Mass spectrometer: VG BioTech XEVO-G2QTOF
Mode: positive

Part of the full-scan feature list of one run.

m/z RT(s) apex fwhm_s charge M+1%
1018.364 308 9.4e2 7 1 34
509.180 311 3.5e4 10 1 31
646.249 312 3.6e3 4 1 29
724.365 312 2.2e3 7 1 22
529.207 313 3.0e3 7 - -
305.246 313 1.1e3 16 - -
323.258 313 8.5e2 7 - -
591.152 315 4.2e4 7 1 32
609.162 315 1.3e4 11 1 27
511.194 315 1.0e4 14 1 31
1137.359 315 7.9e3 7 1 61
493.185 315 6.6e3 7 1 24
465.190 315 2.3e3 7 - -
1119.339 315 9.6e2 7 - -
483.196 318 2.2e3 11 - -
672.211 319 2.4e3 12 - -
613.196 319 9.6e2 7 - -
539.207 319 8.2e2 9 - -
565.209 320 2.4e4 7 1 30
639.190 320 3.2e3 13 1 34
630.270 320 3.0e3 9 - -
568.212 320 1.3e3 11 1 26
579.186 320 6.2e2 16 - -
269.225 322 1.7e3 9 - -
301.217 322 1.5e3 15 - -
287.235 322 1.2e3 16 - -
201.162 322 6.5e2 12 - -
527.191 325 5.1e4 15 1 33
625.160 325 2.2e4 15 1 27
545.202 325 1.9e4 14 1 25
1151.341 325 1.2e4 9 1 54
509.181 325 9.4e3 11 1 31
1249.309 325 4.5e3 12 1 63
607.151 325 4.2e3 11 1 29
1169.351 325 3.3e3 9 1 54
666.186 325 2.4e3 12 1 32
1053.375 325 1.8e3 9 1 66
287.055 325 1.7e3 8 - -
499.193 325 9.7e2 15 1 24
586.228 325 9.0e2 8 - -
